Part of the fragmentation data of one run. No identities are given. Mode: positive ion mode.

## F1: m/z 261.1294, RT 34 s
93.0999 6
102.0792 6
119.0332 7
135.0555 6
136.0621 21
154.9370 8
173.9481 5
178.0688 8
180.9114 6
180.9406 6
193.9474 5
213.8586 5
224.9281 5
261.1282 100

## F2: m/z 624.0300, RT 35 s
477.9870 4
540.0043 11
622.0287 100

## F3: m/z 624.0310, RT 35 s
477.9873 5
540.0037 12
622.0283 100

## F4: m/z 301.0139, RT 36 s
107.0600 16
108.0670 29
159.0790 7
169.0635 10
170.0717 5
185.0808 62
186.0888 100
187.0912 15
204.0306 21
206.0286 9
219.0414 15
221.0574 61
222.0615 8
223.0552 22

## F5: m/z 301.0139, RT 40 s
107.0602 17
108.0678 36
159.0805 7
169.0614 15
185.0815 55
186.0884 100
187.0909 17
204.0319 20
205.0357 6
206.0287 7
219.0419 15
221.0582 75
222.0563 11
223.0541 19

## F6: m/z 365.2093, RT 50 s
129.1013 30
130.0854 44
141.1025 35
147.1111 66
157.0960 100
169.0956 21
185.0910 43
185.1627 68
226.1199 26
238.1183 25
245.1090 19
262.1381 88
284.1216 47
333.1754 37

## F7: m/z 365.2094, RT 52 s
129.1023 55
130.0845 24
141.1011 48
147.1136 58
157.0974 74
167.0809 27
169.0966 35
185.0908 58
185.1633 63
209.0916 21
238.1181 22
262.1386 100
284.1224 61
333.1766 55

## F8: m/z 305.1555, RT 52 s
114.0898 6
130.0702 6
133.0340 5
154.0511 6
163.9047 5
166.9420 6
179.0363 15
185.0355 7
189.1581 5
210.0160 5
218.0654 6
247.1018 7
259.7553 7
305.1575 100

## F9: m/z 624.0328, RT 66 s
477.9878 5
540.0046 12
622.0287 100

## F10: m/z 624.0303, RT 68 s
477.9873 4
540.0047 10
558.0136 4
622.0286 100

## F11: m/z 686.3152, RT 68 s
152.0565 26
244.1619 47
270.1311 15
283.1766 20
301.1843 16
302.1903 17
312.0557 16
398.2366 100
601.2747 15
602.0239 34
622.0214 19
623.0439 18
673.9572 24
686.3207 27

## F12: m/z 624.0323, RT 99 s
477.9875 5
540.0037 12
558.0137 4
622.0284 100

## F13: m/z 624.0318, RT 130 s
477.9877 5
540.0045 12
558.0140 5
622.0292 100

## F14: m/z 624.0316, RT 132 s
477.9879 4
540.0037 11
622.0290 100

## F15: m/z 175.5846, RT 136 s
55.9590 40
85.0405 40
99.0261 39
103.0302 37
116.0520 34
134.8817 46
137.0255 35
143.0597 48
144.0674 100
153.9454 38
162.0121 43
163.0176 51
165.0160 43
169.0750 75

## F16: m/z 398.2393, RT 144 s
115.9589 100
117.9578 19
120.0800 40
133.9685 33
199.0724 16
229.1536 23
260.0892 28
269.9390 21
294.9886 16
299.9769 17
375.9588 23
379.1449 19
391.9704 25
393.9701 21

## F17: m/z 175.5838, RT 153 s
96.0189 30
98.0963 43
102.0231 32
144.0675 47
145.0692 27
151.0156 39
153.0131 29
156.0690 30
162.0087 44
163.0182 100
164.0059 44
164.0215 43
165.0139 41
166.0212 27

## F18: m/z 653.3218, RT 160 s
116.0676 11
120.0797 14
121.0817 10
152.0523 14
203.1032 11
231.1111 11
259.1068 18
259.1393 17
277.1140 14
309.7082 13
332.1599 16
360.1819 10
635.3201 15
653.3223 100

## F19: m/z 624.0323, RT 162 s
477.9870 4
540.0049 12
622.0287 100

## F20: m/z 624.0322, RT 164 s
477.9875 5
540.0040 13
558.0147 5
622.0285 100

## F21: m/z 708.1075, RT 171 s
110.0710 100
127.0857 14
155.0808 18
156.0767 34
167.0914 22
195.0870 24
195.1102 15
235.1176 13
252.1333 15
321.1635 15
349.1612 11
369.6880 13
389.1926 12
544.2591 14

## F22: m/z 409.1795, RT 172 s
129.1015 31
136.0747 17
145.0679 17
159.1197 17
173.0935 21
202.1260 21
229.0921 24
237.1321 25
245.1255 18
270.1646 18
276.1536 20
391.1988 19
407.1844 37
409.1854 100

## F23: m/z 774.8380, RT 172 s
104.0539 18
110.0713 100
146.0628 27
155.0807 18
156.0769 28
167.0907 13
174.0579 21
195.0866 16
223.0825 13
321.1584 24
349.1644 15
369.6877 26
544.2621 29
641.3192 19

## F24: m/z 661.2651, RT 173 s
110.0703 100
155.0800 42
167.0894 29
191.1130 30
203.0633 45
231.0618 39
252.1328 33
253.1315 41
273.0711 30
331.1529 30
349.1608 52
388.0964 35
389.1035 35
418.1938 33

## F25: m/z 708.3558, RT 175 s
110.0712 100
129.1017 22
146.0636 13
155.0807 21
156.0766 19
167.0918 18
195.0858 24
252.1329 16
264.1456 12
292.1404 12
321.1634 19
349.1610 16
544.2639 20
641.3120 14

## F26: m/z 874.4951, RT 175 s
110.0706 100
146.0600 15
155.0814 25
156.0753 42
174.0587 32
195.0856 27
349.1831 15
369.6846 40
389.1900 16
447.2032 16
544.2581 28
641.3084 23
642.3112 16
874.4943 16

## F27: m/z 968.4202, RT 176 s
110.0720 100
146.0632 21
156.0767 69
174.0578 25
321.1592 37
361.1951 20
369.6842 29
370.1832 24
390.1827 22
447.2027 19
544.2590 18
545.2642 19
641.3083 36
738.3667 33

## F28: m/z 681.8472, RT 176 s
110.0700 100
134.0681 18
155.0806 24
185.0873 21
195.1127 20
212.0972 19
212.1363 21
235.1192 22
264.1241 19
292.1406 24
321.1625 20
349.1598 20
544.2579 30
622.0187 26

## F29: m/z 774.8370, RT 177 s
110.0710 100
127.0863 17
146.0632 19
155.0810 19
156.0768 25
167.0924 17
174.0576 19
195.0875 25
195.1121 15
252.1337 17
321.1611 20
369.6894 15
544.2596 29
641.3099 17

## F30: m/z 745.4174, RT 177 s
110.0711 66
127.0868 19
129.0984 14
150.0657 16
155.0797 16
156.0786 28
165.0677 13
167.0906 24
172.1074 13
195.0861 22
641.3102 16
738.3614 17
743.4211 19
745.4164 100

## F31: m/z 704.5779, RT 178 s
110.0712 100
146.0635 13
155.0808 20
156.0763 21
167.0912 25
195.0870 22
235.1185 11
252.1346 12
264.1443 11
321.1626 15
361.1985 13
389.1908 12
544.2594 11
641.3112 15

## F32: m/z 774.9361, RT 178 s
104.0519 16
110.0709 100
146.0627 20
155.0811 18
156.0762 34
174.0570 23
195.0867 21
195.1113 17
252.1336 15
321.1642 25
349.1633 15
369.6874 18
544.2601 26
641.3148 17

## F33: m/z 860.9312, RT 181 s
104.0520 16
110.0711 100
127.0834 18
146.0630 27
155.0807 26
156.0763 58
167.1166 17
174.0582 37
252.1358 17
321.1610 32
349.1738 19
370.1888 18
544.2604 25
641.3142 31

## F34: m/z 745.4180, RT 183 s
110.0703 32
115.0880 9
146.0594 8
155.0819 8
174.0588 9
215.1358 9
253.1632 7
254.1348 7
382.2000 7
498.3014 9
544.2614 12
617.3544 8
705.9769 8
745.4160 100

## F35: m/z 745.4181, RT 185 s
110.0725 15
122.0715 9
146.0625 16
155.0817 12
167.0916 10
225.1230 9
243.1308 10
248.1230 15
253.1652 18
269.1615 10
382.2059 10
399.2384 10
617.3616 10
745.4170 100

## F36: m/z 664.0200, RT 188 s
101.0702 14
110.0717 56
129.1007 63
148.0575 15
152.0550 33
173.1283 14
187.1438 100
195.0837 17
215.1389 17
356.1436 15
359.1902 21
592.9601 14
622.0256 56
623.0289 14

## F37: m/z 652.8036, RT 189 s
110.0718 47
129.1011 100
147.1195 20
159.0753 20
167.0820 19
201.0854 23
209.0927 24
213.0884 31
226.1148 42
258.1460 25
284.1211 20
389.2378 31
537.2079 19
652.8031 44

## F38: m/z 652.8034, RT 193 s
110.0705 36
129.1020 100
147.1096 20
155.0809 22
167.0902 16
226.1180 35
243.1254 14
244.1306 20
258.1428 15
284.1246 15
318.1108 18
344.1296 18
544.2099 16
652.7995 30

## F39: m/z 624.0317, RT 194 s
477.9884 5
540.0045 12
558.0148 4
622.0287 100

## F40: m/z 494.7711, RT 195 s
110.0717 23
129.1013 23
130.0852 14
136.0755 18
156.0748 14
173.1265 100
174.1298 17
198.0835 20
201.1209 22
203.0958 14
253.1663 19
342.1812 14
457.2863 13
485.2769 16

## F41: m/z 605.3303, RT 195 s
101.1060 17
110.0708 39
129.1010 61
155.1199 22
156.0766 100
183.1485 21
211.1394 17
216.0988 14
227.1132 52
228.1693 14
258.1041 16
316.6591 14
326.1761 16
605.3255 16

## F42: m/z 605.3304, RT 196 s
110.0707 57
129.1016 100
155.1161 33
156.0767 99
181.1011 24
183.1485 25
186.0866 26
209.1043 24
216.0940 25
227.1113 69
287.1361 46
326.1782 33
512.2549 25
605.3315 40

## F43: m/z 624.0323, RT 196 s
477.9884 5
540.0046 11
622.0288 100

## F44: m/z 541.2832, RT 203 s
110.0713 28
129.0994 30
143.1179 53
156.0765 100
158.0909 32
171.1115 52
187.0704 33
209.1022 31
216.0965 32
227.1122 77
258.1088 39
286.1385 43
287.1369 24
400.2158 33

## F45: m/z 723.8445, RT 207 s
118.0868 30
129.1021 58
156.0820 40
171.1462 36
199.1445 27
205.1160 40
258.1071 35
294.1810 26
325.1825 31
343.1703 33
396.1801 25
398.2661 27
692.2983 100
693.2994 29

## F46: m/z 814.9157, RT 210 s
129.0997 52
171.0757 60
217.0785 36
226.1532 100
284.1247 60
286.1364 52
326.0941 41
355.1591 39
456.2031 55
471.3252 52
472.3321 37
628.8384 35
642.3849 43
814.9110 49

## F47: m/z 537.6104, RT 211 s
110.0699 52
129.0636 30
129.1016 100
156.0754 24
159.0916 42
187.0702 24
195.1089 25
211.1155 26
215.1386 26
227.1006 25
251.1197 32
262.1474 34
284.1169 25
326.1848 25

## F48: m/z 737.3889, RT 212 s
129.1016 66
145.0618 18
156.0081 19
217.0832 22
231.0941 18
244.1647 100
283.1388 23
287.0141 20
301.1492 28
357.2449 18
396.2246 31
414.2332 34
513.3018 27
737.3983 32

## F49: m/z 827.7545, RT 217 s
129.1025 100
130.1051 6
183.1488 10
187.0708 6
213.0871 13
217.0809 8
226.1182 24
240.1337 14
244.1289 17
258.1078 7
313.1861 9
344.1264 7
544.2061 7
827.7547 10

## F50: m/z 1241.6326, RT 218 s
129.1024 70
209.0950 8
226.1185 34
227.0605 8
227.1218 11
244.1305 24
344.1237 9
355.1610 18
373.1703 10
491.2044 8
585.2449 9
619.2998 8
1101.9069 10
1241.6339 100

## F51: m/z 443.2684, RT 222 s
129.1020 100
130.0856 17
140.0705 45
143.1175 50
147.1116 19
171.1128 21
173.1280 37
184.1066 20
201.1222 17
212.1017 32
228.1320 24
262.1375 33
382.2082 22
432.2445 20

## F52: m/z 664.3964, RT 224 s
110.0724 17
129.1032 32
152.0567 19
156.0775 19
159.0913 29
171.1121 23
185.0894 21
195.1102 20
205.0997 28
212.1040 22
216.1350 17
229.1593 17
266.1618 18
622.0229 100

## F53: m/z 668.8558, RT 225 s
110.0724 25
129.1018 29
136.0728 24
144.0699 13
157.0995 17
205.1007 37
233.0943 20
244.1316 21
253.1339 12
497.2257 13
499.7792 14
540.0064 13
622.0343 100
623.0312 24

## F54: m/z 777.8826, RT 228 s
110.0701 26
129.0989 50
133.0614 30
159.0769 30
201.0883 20
227.0646 68
242.0790 21
244.0919 25
245.0731 48
288.1163 24
316.1115 100
317.1155 46
369.1394 19
387.1510 42

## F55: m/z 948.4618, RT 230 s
129.1028 7
187.0704 10
227.0652 35
245.0762 24
258.1073 8
286.1011 7
288.1176 19
301.1501 12
316.1130 100
317.1162 13
387.1497 63
388.1529 13
486.2195 11
948.4614 7

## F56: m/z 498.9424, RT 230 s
110.0705 51
129.1006 24
132.1018 27
166.0611 50
173.0905 22
209.1372 31
220.1072 24
223.1529 28
227.1009 21
237.1324 100
251.1467 27
350.2177 36
351.2238 21
451.2618 25

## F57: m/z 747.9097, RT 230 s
110.0708 35
129.1004 100
130.0502 28
155.0802 42
166.0571 45
171.1124 29
197.1680 30
199.1057 33
201.1230 28
217.0796 37
220.1050 31
226.1546 46
237.1331 57
384.2182 29

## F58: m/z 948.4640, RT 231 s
133.0602 8
143.1168 10
187.0702 8
215.1018 8
227.0652 40
245.0759 24
258.1067 7
288.1178 27
301.1496 14
316.1131 100
317.1165 17
369.1392 8
387.1493 64
388.1521 13

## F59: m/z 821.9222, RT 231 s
120.0798 20
129.1013 94
130.0470 28
147.0755 100
148.0780 25
213.0850 20
226.1191 47
235.1060 23
244.1293 47
260.1599 32
317.1108 24
317.1787 24
558.2592 22
757.3151 28

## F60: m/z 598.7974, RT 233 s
110.0710 100
120.0818 33
129.1007 73
136.0748 46
155.0823 33
171.0765 30
183.1507 33
185.0923 46
187.0764 32
188.0698 28
201.1223 28
212.0993 28
229.1158 34
258.1085 32

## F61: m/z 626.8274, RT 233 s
120.0794 12
129.1029 15
136.0757 13
213.0850 13
226.1202 12
237.1243 24
238.1229 10
265.1129 10
283.1346 9
542.0077 17
623.0293 32
624.0320 100
624.1146 8
625.0363 25

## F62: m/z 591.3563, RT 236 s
120.0798 26
129.1017 62
130.0652 22
133.0860 100
136.0741 23
147.0733 19
175.0973 16
177.1115 46
183.1476 19
213.0872 20
226.1171 27
244.1279 26
280.1382 18
327.1671 20

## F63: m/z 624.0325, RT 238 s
393.9688 4
477.9875 5
540.0049 14
558.0142 5
622.0287 100

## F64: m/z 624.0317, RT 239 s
477.9879 5
540.0042 12
622.0292 100

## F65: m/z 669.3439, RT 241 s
110.0714 14
120.0799 25
129.1019 28
169.1358 15
183.0762 10
185.0888 14
199.1052 12
213.0848 22
226.1176 11
260.0989 11
477.9906 11
540.0045 18
622.0269 100
623.0274 13

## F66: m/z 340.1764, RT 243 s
110.0687 81
129.0501 56
133.0873 56
136.0617 75
158.1492 70
178.1184 52
193.8983 61
220.0901 50
233.0726 70
234.1136 54
262.1514 53
315.6589 57
324.9939 50
337.6717 100

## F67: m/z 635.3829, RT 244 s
110.0711 30
120.0798 22
129.0659 32
129.1020 41
133.0857 100
134.0934 23
136.0740 27
147.0738 22
159.0873 22
173.0912 23
177.1137 20
199.0684 22
199.1028 26
419.1888 21

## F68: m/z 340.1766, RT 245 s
86.0929 68
129.0998 62
139.0832 62
146.0175 77
167.0272 92
170.0412 65
177.1117 69
183.1004 63
193.0330 63
211.0607 100
221.1176 64
277.0990 85
284.0979 67
337.6738 90

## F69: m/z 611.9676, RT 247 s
110.0715 27
120.0804 15
130.0860 6
136.0749 18
147.1124 9
166.0607 11
207.1227 10
235.1181 26
237.1227 100
238.1249 10
246.1804 7
257.1385 8
265.1170 26
589.3279 8

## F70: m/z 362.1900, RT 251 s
127.0886 78
129.0253 86
136.0819 91
158.0968 90
174.0748 96
175.0702 83
177.1065 84
186.9733 82
230.0920 80
234.8746 79
321.1604 80
331.1724 100
338.1761 84
362.1935 95

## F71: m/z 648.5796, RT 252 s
110.0716 44
120.0810 22
129.1011 54
157.1329 100
158.1367 18
159.0922 45
183.1485 19
185.0910 18
185.1287 74
188.0706 24
205.0953 21
213.0849 34
235.1180 18
284.1213 23

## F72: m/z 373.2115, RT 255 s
124.0799 39
129.1039 32
133.0871 100
134.0888 39
144.0751 42
159.0881 43
177.1108 40
221.1353 38
229.9219 33
252.9328 28
269.9396 34
287.1483 33
297.9871 30
309.0126 28

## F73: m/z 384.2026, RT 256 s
110.0701 9
120.0799 10
133.0846 13
136.0624 7
177.1114 14
233.0738 8
270.1090 7
331.1724 8
331.2207 8
339.9220 7
359.6985 9
381.1976 8
381.6981 17
384.2023 100

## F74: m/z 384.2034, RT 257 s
112.0484 20
112.0737 30
171.0823 20
177.1085 26
199.1063 23
227.0592 27
233.0638 31
282.0781 20
331.2145 36
371.9786 21
381.6985 30
382.1880 20
382.2191 22
384.2029 100

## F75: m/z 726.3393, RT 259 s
120.0803 28
129.1024 100
173.0910 19
183.1118 21
200.1375 20
213.0860 22
226.1163 24
226.1587 16
240.1319 34
244.1294 23
294.1826 16
356.1873 17
544.2070 25
726.3364 31

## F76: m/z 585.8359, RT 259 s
110.0716 26
129.1024 100
155.0813 33
157.0950 25
173.1281 38
181.0561 25
185.0929 31
195.1173 25
198.0857 56
201.1227 52
216.0973 37
226.1514 29
287.1690 49
558.0114 27

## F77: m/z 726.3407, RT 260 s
102.0548 33
110.0711 48
129.1025 98
131.0814 37
183.1485 35
200.1397 100
211.1438 36
213.0948 38
228.1349 56
229.1538 32
240.1352 38
294.1793 55
325.1890 65
385.1511 34

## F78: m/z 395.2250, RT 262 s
133.0856 100
134.0850 24
144.0765 29
146.0921 29
166.0875 22
175.1202 23
177.1114 93
221.1393 28
261.1273 22
287.1466 22
327.2090 21
331.1689 24
347.1599 22
375.2006 40

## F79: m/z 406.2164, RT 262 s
133.0861 16
136.0626 4
144.0748 7
166.0900 5
173.1163 4
177.1133 8
196.0872 5
209.0959 4
252.0896 5
321.1220 5
355.1478 4
403.7112 8
404.2063 6
406.2162 100

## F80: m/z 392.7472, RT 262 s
102.0664 25
124.0791 20
131.0934 12
133.0856 100
144.0778 16
177.1108 65
194.0453 11
207.1095 12
221.1334 26
268.1363 12
269.1267 12
327.9897 17
331.1726 12
375.2051 12

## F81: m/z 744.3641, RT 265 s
129.1019 66
136.0743 27
186.1240 25
244.0899 21
247.1118 50
260.0860 56
283.1754 100
284.1758 26
331.1222 53
357.1373 21
384.1525 21
402.1592 47
529.2792 71
543.2758 22

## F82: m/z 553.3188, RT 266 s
120.0786 30
129.1007 100
137.0629 18
157.0962 20
185.0885 20
187.1015 27
197.1280 21
207.1122 28
215.1058 21
226.1521 20
235.1093 19
274.1192 18
312.1573 26
553.3184 42

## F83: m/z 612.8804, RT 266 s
129.1017 19
169.0962 10
187.1436 6
197.0900 6
215.1011 17
215.1384 100
216.1418 15
240.1325 7
242.1853 6
286.1763 10
310.1748 7
328.1861 6
585.3204 6
612.8774 7

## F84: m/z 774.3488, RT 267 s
143.0793 13
158.0440 23
203.0649 14
231.0604 47
273.0711 30
388.0973 100
389.0992 16
473.1861 40
474.1887 12
501.1804 69
502.1843 20
572.2173 51
573.2225 16
643.2546 13

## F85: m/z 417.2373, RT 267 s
102.0672 13
102.0898 8
110.0695 12
131.0715 16
133.0855 100
134.0883 10
144.0763 17
177.1111 56
199.0929 9
221.1391 17
222.1356 8
243.1178 10
331.1760 13
358.1470 8

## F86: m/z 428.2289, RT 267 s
133.0862 11
144.0752 5
174.0714 4
177.1106 12
178.1149 4
199.0929 6
207.0501 3
251.0809 3
403.7051 4
425.2235 5
425.7194 9
426.2283 4
426.7152 4
428.2289 100

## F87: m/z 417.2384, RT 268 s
111.0784 15
120.0821 18
131.0699 18
133.0853 100
144.0746 25
159.0905 21
166.0850 30
177.1107 70
178.1158 17
221.1366 27
229.1532 17
334.1925 15
349.1839 22
391.1953 15

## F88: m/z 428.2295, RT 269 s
110.0704 16
120.0845 13
127.0863 14
133.0837 22
134.0881 11
144.0760 19
188.1021 12
197.1337 12
227.0867 13
251.0742 23
305.1704 12
311.2424 15
425.2153 16
428.2300 100

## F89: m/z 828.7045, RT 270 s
110.0694 65
115.0898 41
129.1017 64
134.0437 37
141.1015 38
143.0798 39
187.0749 39
201.1243 35
213.0893 37
233.1131 35
308.1968 35
342.1287 100
455.2095 67
696.3565 40

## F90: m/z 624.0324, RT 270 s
477.9876 5
540.0051 11
622.0287 100

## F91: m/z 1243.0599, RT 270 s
197.1247 31
213.0951 25
342.1275 100
427.2192 27
455.2113 60
456.2160 25
526.2503 25
583.2699 55
597.2862 61
696.3581 92
697.3566 40
894.8798 51
895.3759 40
895.8805 26

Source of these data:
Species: Homo sapiens
Acquired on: maXis
Study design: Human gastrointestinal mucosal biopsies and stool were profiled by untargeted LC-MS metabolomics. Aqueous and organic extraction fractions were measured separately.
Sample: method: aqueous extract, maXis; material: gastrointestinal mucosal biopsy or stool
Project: Human dataset
Tags: Human, Gastrointestinal tract
